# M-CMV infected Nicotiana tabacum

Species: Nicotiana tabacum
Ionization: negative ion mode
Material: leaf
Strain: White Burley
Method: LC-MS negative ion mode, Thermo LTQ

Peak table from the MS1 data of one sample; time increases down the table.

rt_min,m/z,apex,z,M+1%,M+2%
2.21,423.2,2.4e3,1,24,-
2.21,486.2,8.8e2,-,-,-
2.21,428.6,6.4e2,-,-,-
2.22,366.0,1.5e3,-,-,-
2.22,357.1,1.2e3,-,-,-
2.22,190.1,8.5e2,-,-,-
2.22,282.3,6.1e2,-,-,-
2.22,551.1,5.4e2,-,-,-
2.23,247.1,1.4e3,-,-,-
2.23,500.2,6.8e2,-,-,-
2.24,222.7,2.8e3,-,-,-
2.24,438.1,1.1e3,-,-,-
2.24,160.2,8.2e2,-,-,-
2.25,288.9,2.3e3,-,-,-
2.26,267.1,6.8e2,-,-,-
2.26,263.1,5.7e2,-,-,-
2.26,421.1,5.5e2,-,-,-
2.26,672.2,5.2e2,1,54,-
2.26,351.2,4.1e3,1,15,-
2.26,268.1,2.3e3,-,-,-
2.26,417.4,1.4e3,-,-,-
2.26,192.2,1.1e3,-,-,-
2.26,389.3,7.9e2,-,-,-
2.26,238.0,7.1e2,-,-,-
2.26,416.3,6.3e2,-,-,-
2.26,352.1,5.3e2,-,-,-
2.27,461.3,9.0e2,-,-,-
2.27,682.2,6.0e2,1,54,-
2.28,410.1,1.8e3,1,29,-
2.28,270.2,1.7e3,-,-,-
2.28,315.1,1.6e3,-,-,-
2.28,453.2,9.3e2,-,-,-
2.28,317.4,8.5e2,-,-,-
2.28,643.7,6.1e2,-,-,-
2.29,350.2,2.6e3,-,-,-
2.29,431.1,2.6e3,1,30,-
2.29,414.1,2.3e3,-,-,-
2.29,337.2,1.9e3,1,22,-
2.29,390.2,1.8e3,1,36,-
2.29,415.2,1.8e3,-,-,-
2.29,407.2,1.3e3,-,-,-
2.29,118.1,1.0e3,-,-,-
2.29,404.0,1.0e3,-,-,-
2.29,409.2,8.1e2,-,-,-
2.29,406.1,8.0e2,-,-,-
2.29,405.4,7.0e2,-,-,-
2.29,388.3,5.0e2,-,-,-
2.30,144.2,1.8e3,-,-,-
2.30,321.2,1.7e3,-,-,-
2.30,385.2,1.2e3,-,-,-
2.30,591.9,1.1e3,1,31,-
2.30,430.2,7.3e2,-,-,-
2.30,330.1,6.1e2,-,-,-
2.31,496.2,8.5e2,-,-,-
2.32,393.1,8.0e2,-,-,-
2.33,279.1,3.4e3,1,23,-
2.33,307.2,3.4e3,1,20,-
2.33,236.7,2.8e3,1,12,-
2.33,250.5,1.7e3,-,-,-
2.33,491.1,7.6e2,-,-,-
2.33,363.2,7.5e2,-,-,-
2.33,361.2,6.3e2,-,-,-
2.33,585.2,5.9e2,1,57,-
2.34,539.3,2.8e3,1,25,12
2.34,524.2,1.7e3,-,-,-
2.34,417.3,1.3e3,-,-,-
2.34,375.2,9.3e2,-,-,-
2.34,629.5,9.2e2,1,34,-
2.34,784.3,8.0e2,1,35,-
2.34,333.1,7.8e2,-,-,-
2.34,416.6,6.1e2,-,-,-
2.35,265.0,4.0e3,1,21,-
2.35,462.2,1.2e3,1,41,-
2.35,349.2,1.1e3,-,-,-
2.35,364.3,6.8e2,-,-,-
2.36,551.2,1.4e3,1,47,28
2.36,236.2,1.1e3,-,-,-
2.36,418.3,6.9e2,-,-,-
2.36,605.1,5.4e2,-,-,-
2.37,450.2,1.2e3,1,42,-
2.37,558.4,1.0e3,-,-,-
2.37,588.4,8.6e2,-,-,-
2.37,613.9,8.5e2,-,-,-
2.37,485.2,7.9e2,-,-,-
2.37,563.2,6.7e2,-,-,-
2.37,408.3,5.4e2,-,-,-
2.37,589.1,2.9e3,1,24,-
2.37,548.1,2.2e3,1,38,-
2.37,564.2,1.4e3,1,40,-
2.37,920.3,5.7e2,-,-,-
2.37,310.2,5.7e2,-,-,-
2.37,588.0,5.4e2,-,-,-
2.37,413.1,5.0e2,-,-,-
2.39,431.2,4.1e3,1,20,-
2.39,736.9,3.7e3,1,34,-
2.39,390.1,2.8e3,1,43,30
2.39,356.2,2.6e3,1,27,-
2.39,471.2,1.7e3,-,-,-
2.39,419.3,1.6e3,-,-,-
2.39,467.8,1.5e3,1,37,-
2.39,406.1,1.4e3,-,-,-
2.39,372.2,9.6e2,-,-,-
2.39,405.2,8.9e2,-,-,-
2.39,567.3,8.2e2,1,55,-
2.39,452.1,5.1e2,-,-,-
2.40,404.2,1.4e3,-,-,-
2.40,759.2,1.2e3,1,62,-
2.40,775.0,1.1e3,1,39,-
2.40,396.1,8.1e2,-,-,-
2.40,407.2,6.8e2,-,-,-
2.40,481.2,5.9e2,-,-,-
2.41,359.2,1.4e3,-,-,-
2.41,386.1,1.2e3,-,-,-
2.41,323.0,1.1e3,-,-,-
2.41,597.3,8.8e2,1,39,29
2.41,322.3,5.5e2,-,-,-
2.41,470.6,5.3e2,-,-,-
2.42,653.1,9.4e2,-,-,-
2.42,362.2,7.3e2,-,-,-
2.42,524.2,2.4e3,1,40,-
2.42,366.2,1.6e3,-,-,-
2.42,220.4,1.1e3,-,-,-
2.42,429.2,5.9e2,-,-,-
2.42,266.1,5.6e2,-,-,-
2.44,307.1,9.4e2,-,-,-
2.45,419.2,1.4e3,-,-,-
2.45,399.2,8.6e2,-,-,-
2.45,435.9,8.3e2,1,45,-
2.45,387.3,6.6e2,-,-,-
2.45,335.2,5.5e2,-,-,-
2.45,140.1,5.2e2,-,-,-
2.46,238.9,2.9e3,1,16,-
2.46,344.2,1.4e3,-,-,-
2.46,818.6,1.3e3,-,-,-
2.46,581.2,1.1e3,1,42,-
2.46,841.2,5.3e2,-,-,-
2.47,298.1,1.8e3,-,-,-
2.47,222.2,1.2e3,-,-,-
2.47,361.1,9.7e2,-,-,-
2.47,295.2,6.4e2,-,-,-
2.47,409.1,5.3e2,-,-,-
2.47,533.1,1.2e3,-,-,-
2.47,235.1,9.8e2,-,-,-
2.47,537.2,7.4e2,-,-,-
2.47,258.4,6.3e2,-,-,-
2.47,547.0,5.6e2,-,-,-
2.47,328.2,5.5e2,-,-,-
2.48,397.2,1.6e3,-,-,-
2.48,327.2,8.4e2,-,-,-
2.49,349.2,3.7e3,-,-,-
2.49,270.2,2.5e3,-,-,-
2.49,483.1,1.3e3,-,-,-
2.49,323.2,1.1e3,-,-,-
2.49,375.1,5.4e2,-,-,-
2.50,349.0,3.3e3,-,-,-
2.50,417.3,1.8e3,-,-,-
2.50,483.3,9.5e2,-,-,-
2.50,251.1,8.2e2,-,-,-
2.51,430.1,1.2e3,-,-,-
2.51,282.3,5.2e2,-,-,-
2.52,206.3,1.1e3,-,-,-
2.52,317.0,5.3e2,-,-,-
2.52,423.5,5.3e2,-,-,-
2.52,466.3,5.2e2,-,-,-
2.53,521.1,4.4e3,1,32,-
2.53,191.0,3.4e3,-,-,-
2.53,356.2,1.9e3,-,-,-
2.53,465.3,9.6e2,-,-,-
2.53,264.1,6.1e2,-,-,-
2.54,335.2,7.5e2,-,-,-
2.55,344.2,1.9e3,-,-,-
2.55,567.3,1.6e3,1,24,-
2.55,439.3,5.4e2,-,-,-
2.55,174.2,5.1e2,-,-,-
2.56,819.0,1.9e3,1,56,-
2.56,433.2,1.1e3,-,-,-
2.56,367.2,7.0e2,-,-,-
2.57,714.3,2.3e3,1,26,14
2.57,361.1,1.7e3,-,-,-
2.57,250.4,1.6e3,-,-,-
2.57,365.3,1.4e3,1,39,-
2.57,368.0,1.3e3,-,-,-
2.57,86.4,1.0e3,-,-,-
2.57,320.4,7.6e2,-,-,-
2.58,291.2,8.0e2,-,-,-
2.58,428.4,5.3e2,-,-,-
2.58,475.2,5.3e2,-,-,-
2.58,499.3,9.9e2,1,46,-
2.58,521.2,9.8e2,-,-,-
2.58,570.3,6.9e2,1,41,-
2.59,160.2,9.3e2,-,-,-
2.59,479.4,5.7e2,-,-,-
2.59,427.2,5.6e2,-,-,-
2.60,403.2,2.2e3,-,-,-
2.60,111.2,1.6e3,-,-,-
2.60,419.3,1.3e3,-,-,-
2.60,317.0,8.3e2,-,-,-
2.61,404.3,9.9e2,-,-,-
2.61,514.9,7.1e2,-,-,-
2.62,553.2,7.8e2,-,-,-
2.63,567.2,1.4e3,1,56,18
2.63,566.6,7.0e2,-,-,-
2.63,405.1,3.8e3,1,31,-
2.63,371.2,2.4e3,1,17,-
2.63,299.2,1.0e3,-,-,-
2.63,265.2,9.5e2,-,-,-
2.63,429.1,8.8e2,-,-,-
2.63,364.2,8.6e2,-,-,-
2.63,258.9,7.9e2,-,-,-
2.64,252.1,3.2e3,-,-,-
2.64,578.5,8.3e2,1,57,-
2.64,363.2,7.9e2,-,-,-
2.64,378.1,7.9e2,-,-,-
2.64,354.3,7.0e2,-,-,-
2.64,512.1,6.2e2,-,-,-
2.64,380.2,6.0e2,-,-,-
2.65,523.3,2.4e3,1,39,28
2.65,355.0,1.7e3,-,-,-
2.65,311.0,1.0e3,-,-,-
2.65,301.1,9.1e2,-,-,-
2.65,350.1,8.9e2,-,-,-
2.66,526.2,2.4e3,1,36,17
2.66,335.2,1.4e3,1,26,-
2.66,409.3,8.3e2,-,-,-
2.66,435.3,6.7e2,-,-,-
2.66,349.1,6.1e2,-,-,-
2.67,487.3,7.0e2,-,-,-
2.67,377.2,5.8e2,-,-,-
2.67,473.2,5.1e2,-,-,-
2.68,481.2,1.1e3,-,-,-
2.69,191.1,2.9e3,-,-,-
2.69,127.0,2.8e3,-,-,-
2.69,365.1,1.8e3,-,-,-
2.69,359.2,1.0e3,-,-,-
2.69,639.0,1.0e3,-,-,-
2.69,313.1,7.1e2,-,-,-
2.69,358.4,5.3e2,-,-,-
2.69,465.2,2.2e3,-,-,-
2.69,517.1,2.2e3,1,32,-
2.69,431.3,1.6e3,1,31,-
2.69,192.2,1.3e3,-,-,-
2.69,407.2,1.0e3,-,-,-
2.69,434.2,7.2e2,-,-,-
2.69,381.1,5.3e2,-,-,-
2.70,869.5,8.6e2,-,-,-
2.70,357.2,7.7e2,-,-,-
2.71,236.2,1.9e3,-,-,-
2.71,178.3,1.3e3,-,-,-
2.71,619.1,9.0e2,-,-,-
2.71,266.6,5.6e2,-,-,-
2.72,261.1,4.4e3,1,15,-
2.72,415.1,1.8e3,1,34,-
2.72,495.3,1.0e3,-,-,-
2.72,271.1,9.2e2,-,-,-
2.72,305.2,6.0e2,-,-,-
2.72,506.2,5.5e2,-,-,-
2.72,690.4,5.4e2,-,-,-
2.73,475.2,6.1e2,-,-,-
2.74,345.2,1.4e3,1,28,-
2.74,417.3,1.3e3,-,-,-
2.74,855.3,9.1e2,1,78,-
2.74,514.3,5.3e2,-,-,-
2.74,236.8,2.4e3,-,-,-
2.74,365.1,1.7e3,-,-,-
2.74,450.3,1.1e3,1,38,-
2.74,359.0,9.9e2,-,-,-
2.74,382.1,9.2e2,-,-,-
2.74,221.0,9.1e2,-,-,-
2.74,418.4,8.8e2,-,-,-
2.74,259.0,7.9e2,-,-,-
2.74,361.1,5.6e2,-,-,-
2.74,837.3,5.1e2,-,-,-
2.75,367.2,3.7e3,1,22,-
2.75,489.2,7.3e2,-,-,-
2.75,427.2,7.1e2,-,-,-
2.75,295.3,5.2e2,-,-,-
2.76,471.1,1.1e3,-,-,-
2.77,347.1,4.0e3,1,27,-
2.77,470.1,7.0e2,-,-,-
2.77,548.2,5.1e2,-,-,-
2.78,683.1,2.6e3,1,41,-
2.78,303.3,1.9e3,-,-,-
2.78,250.3,1.8e3,-,-,-
2.78,387.1,1.3e3,-,-,-
2.78,586.6,1.0e3,1,43,-
2.78,521.2,9.0e2,-,-,-
2.78,533.2,8.9e2,-,-,-
2.78,670.4,7.3e2,1,50,-
2.78,272.5,7.2e2,-,-,-
2.78,581.2,6.8e2,-,-,-
2.78,485.5,5.3e2,-,-,-
2.78,363.1,5.3e2,-,-,-
2.78,821.0,5.1e2,1,49,-
2.79,472.3,1.6e3,1,35,-
2.79,441.1,9.9e2,-,-,-
2.79,319.5,6.1e2,-,-,-
2.79,278.5,5.8e2,-,-,-
2.79,549.2,1.9e3,1,34,-
2.79,443.2,5.2e2,-,-,-
2.80,547.1,1.0e3,-,-,-
2.80,462.4,8.0e2,-,-,-
2.80,433.2,6.4e2,-,-,-
2.80,675.3,6.2e2,-,-,-
2.81,698.1,1.6e3,-,-,-
2.81,467.3,1.2e3,-,-,-
2.81,403.1,9.6e2,-,-,-
2.81,719.2,5.5e2,-,-,-
2.82,515.1,2.3e3,1,29,-
2.82,535.1,7.7e2,-,-,-
2.82,317.8,6.0e2,-,-,-
2.82,835.6,5.5e2,-,-,-
2.82,372.5,5.3e2,-,-,-
2.82,369.3,5.3e2,-,-,-
2.83,329.0,1.5e3,-,-,-
2.83,203.0,1.1e3,-,-,-
2.83,379.1,1.0e3,1,35,-
2.83,412.4,9.2e2,-,-,-
2.84,537.1,1.0e3,-,-,-
2.84,667.3,5.2e2,-,-,-
2.85,507.3,1.5e3,1,46,-
2.85,347.2,8.8e2,-,-,-
2.85,536.3,8.0e2,-,-,-
2.85,265.0,6.2e2,-,-,-
2.85,509.2,5.2e2,-,-,-
2.85,250.9,1.7e3,-,-,-
2.86,472.8,3.3e3,1,21,-
2.86,701.5,9.6e2,-,-,-
2.86,263.1,9.5e2,-,-,-
2.86,313.1,6.5e2,-,-,-
2.86,273.0,6.1e2,-,-,-
2.86,429.4,6.1e2,-,-,-
2.86,248.2,5.9e2,-,-,-
2.87,818.3,1.3e3,-,-,-
2.87,702.4,1.0e3,-,-,-
2.87,670.3,8.3e2,-,-,-
2.87,500.0,6.0e2,-,-,-
2.88,408.9,1.2e3,-,-,-
2.88,334.1,9.1e2,-,-,-
2.88,499.1,9.0e2,-,-,-
2.88,314.4,6.7e2,-,-,-
2.88,519.3,6.6e2,-,-,-
2.88,497.2,5.2e2,-,-,-
2.89,405.3,1.7e3,-,-,-
2.89,838.0,1.6e3,-,-,-
2.89,371.2,1.5e3,1,40,-
2.89,793.3,1.2e3,-,-,-
2.89,160.3,9.4e2,-,-,-
2.89,450.2,7.7e2,-,-,-
2.89,418.2,6.4e2,-,-,-
2.90,387.1,3.2e3,1,27,-
2.90,229.1,2.7e3,-,-,-
2.90,299.2,1.3e3,-,-,-
2.90,86.4,1.1e3,-,-,-
2.90,367.3,8.4e2,1,33,-
2.90,400.2,7.0e2,-,-,-
2.90,466.3,7.0e2,-,-,-
2.90,430.6,6.7e2,-,-,-
2.91,342.6,2.2e3,-,-,-
2.91,329.2,1.7e3,-,-,-
2.91,708.3,1.3e3,-,-,-
2.91,462.3,1.2e3,-,-,-
2.91,427.2,8.1e2,1,44,-
2.92,379.3,4.4e3,1,18,10
2.92,647.2,1.8e3,1,40,-
2.92,305.3,1.6e3,-,-,-
2.92,493.3,1.4e3,-,-,-
2.92,563.2,1.0e3,-,-,-
2.92,343.4,8.8e2,-,-,-
2.92,442.2,8.3e2,-,-,-
2.92,586.1,7.8e2,-,-,-
2.92,494.4,7.4e2,-,-,-
2.92,567.1,7.0e2,1,51,-
2.92,714.4,6.2e2,-,-,-
2.92,906.6,5.5e2,-,-,-
2.93,578.1,4.1e3,1,33,-
2.93,389.2,3.1e3,1,28,-
2.93,363.2,2.8e3,1,33,-
2.93,373.2,2.7e3,-,-,-
2.93,580.1,2.0e3,-,-,-
2.93,841.1,1.8e3,1,58,-
2.93,415.3,1.5e3,-,-,-
2.93,840.1,1.5e3,-,-,-
2.93,498.3,1.4e3,-,-,-
2.93,839.1,1.4e3,-,-,-
2.93,260.2,1.1e3,-,-,-
2.93,861.0,1.0e3,-,-,-
2.93,330.1,9.9e2,-,-,-
2.93,503.3,9.7e2,-,-,-
2.93,642.3,9.2e2,-,-,-
2.93,944.5,9.0e2,-,-,-
2.93,294.1,8.3e2,-,-,-
2.93,344.2,7.6e2,-,-,-
2.93,505.0,7.0e2,-,-,-
2.93,566.1,5.1e2,-,-,-
2.93,261.1,4.4e3,1,24,-
2.93,437.1,4.0e3,1,28,-
2.93,638.2,3.4e3,1,30,-
2.93,423.2,3.2e3,1,12,23
2.93,640.0,2.3e3,1,38,-
2.93,857.0,2.2e3,-,-,-
